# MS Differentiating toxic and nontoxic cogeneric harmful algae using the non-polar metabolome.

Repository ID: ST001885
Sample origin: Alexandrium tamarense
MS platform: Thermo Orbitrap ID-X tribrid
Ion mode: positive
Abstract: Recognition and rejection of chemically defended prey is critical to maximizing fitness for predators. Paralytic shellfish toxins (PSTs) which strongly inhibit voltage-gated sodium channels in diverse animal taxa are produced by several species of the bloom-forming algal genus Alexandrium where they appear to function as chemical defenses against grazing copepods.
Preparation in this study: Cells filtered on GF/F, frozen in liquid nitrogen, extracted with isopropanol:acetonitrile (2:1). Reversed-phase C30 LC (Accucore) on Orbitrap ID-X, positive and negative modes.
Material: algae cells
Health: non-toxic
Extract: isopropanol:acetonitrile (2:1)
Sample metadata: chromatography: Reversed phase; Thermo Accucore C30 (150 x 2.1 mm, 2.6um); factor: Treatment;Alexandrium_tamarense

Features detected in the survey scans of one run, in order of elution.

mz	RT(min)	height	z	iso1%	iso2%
793.628	2.45	7.1e5	-	-	-
173.133	2.45	6.8e5	-	-	-
830.543	2.45	5.6e5	-	-	-
638.442	2.45	4.8e5	-	-	-
647.470	2.45	4.6e5	-	-	-
211.169	2.45	4.3e5	-	-	-
191.143	2.45	4.1e5	-	-	-
706.432	2.45	3.5e5	-	-	-
642.515	2.46	3.3e6	1	29	6
802.583	2.46	3.0e6	1	50	15
818.578	2.46	2.6e6	1	62	12
937.557	2.46	2.5e6	1	52	23
473.431	2.46	1.9e6	1	30	-
798.573	2.46	1.8e6	1	47	98
538.431	2.46	1.0e6	1	21	-
728.425	2.46	7.8e5	1	28	-
392.374	2.46	7.3e5	-	-	-
641.381	2.46	7.3e5	1	46	-
774.552	2.46	7.2e5	1	52	25
487.447	2.46	7.1e5	-	-	-
643.397	2.46	7.0e5	-	-	-
430.353	2.46	5.7e5	-	-	-
702.479	2.46	4.9e5	1	50	-
636.426	2.46	3.7e5	-	-	-
960.633	2.47	8.7e5	1	49	21
778.526	2.48	3.0e6	1	53	14
866.578	2.48	2.2e6	1	67	11
926.635	2.48	2.0e6	1	67	-
978.667	2.48	1.4e6	1	56	25
681.434	2.48	1.2e6	1	43	-
696.526	2.48	9.3e5	1	44	-
494.405	2.48	7.9e5	1	27	-
719.450	2.48	6.9e5	1	56	-
868.630	2.48	6.9e5	1	63	-
303.289	2.48	5.5e5	-	-	-
714.494	2.48	5.5e5	1	45	-
746.521	2.48	5.4e5	1	56	-
664.457	2.48	4.8e5	-	-	-
798.479	2.48	4.6e5	-	-	-
742.526	2.49	3.2e6	1	55	12
664.478	2.49	2.6e6	1	41	8
704.510	2.49	1.8e6	1	43	9
676.478	2.49	1.8e6	1	40	-
746.557	2.49	1.1e6	1	54	-
760.573	2.49	7.6e5	1	47	-
844.437	2.49	6.1e5	1	40	-
619.418	2.49	4.3e5	-	-	-
902.395	2.49	4.1e5	1	53	-
688.494	2.49	1.1e6	1	49	-
660.462	2.49	6.2e5	1	56	-
894.573	2.49	3.8e5	1	51	-
760.536	2.50	7.2e5	1	43	-
700.479	2.50	5.8e5	1	63	-
713.462	2.50	5.6e5	1	35	98
429.405	2.50	5.6e5	-	-	-
640.500	2.50	4.1e5	-	-	-
705.434	2.50	3.6e5	-	-	-
816.541	2.50	3.6e5	1	82	-
806.569	2.50	3.5e5	-	-	-
416.425	2.50	3.5e5	-	-	-
642.494	2.50	3.4e5	1	38	-
786.552	2.51	2.9e6	1	55	-
802.583	2.51	2.3e6	-	-	-
652.500	2.51	1.1e6	1	36	-
844.594	2.51	7.8e5	1	60	-
862.604	2.51	7.7e5	1	60	-
566.463	2.51	4.9e5	1	45	-
770.557	2.51	4.5e5	1	66	-
861.567	2.51	3.7e5	1	77	-
940.651	2.52	3.2e6	1	62	21
625.425	2.52	2.5e6	1	44	13
756.541	2.52	1.9e6	1	46	11
244.191	2.52	9.2e5	-	-	-
784.476	2.52	8.5e5	1	46	-
430.364	2.52	7.1e5	-	-	-
346.310	2.52	6.5e5	-	-	-
749.439	2.52	4.4e5	1	44	-
916.570	2.52	4.3e5	1	55	-
471.452	2.52	4.2e5	-	-	-
515.392	2.52	4.1e5	-	-	-
752.510	2.52	3.3e5	-	-	-
964.651	2.53	3.0e6	1	59	15
854.614	2.53	1.4e6	1	66	17
780.541	2.53	8.0e5	1	50	-
866.614	2.53	5.3e5	1	57	-
666.473	2.53	4.6e5	-	-	-
762.552	2.53	4.4e5	1	34	-
596.473	2.53	4.3e5	1	28	-
832.636	2.53	3.8e5	1	34	-
645.413	2.53	3.4e5	1	50	-
500.374	2.54	8.6e5	1	38	-
860.625	2.54	4.2e5	1	75	-
962.648	2.55	1.8e6	1	66	-
917.591	2.55	9.0e5	1	52	24
471.366	2.55	8.2e5	1	25	-
934.617	2.55	8.2e5	1	57	41
494.442	2.55	6.9e5	1	25	-
950.635	2.55	6.1e5	1	62	-
716.510	2.55	3.5e5	1	49	-
522.436	2.56	1.0e6	-	-	-
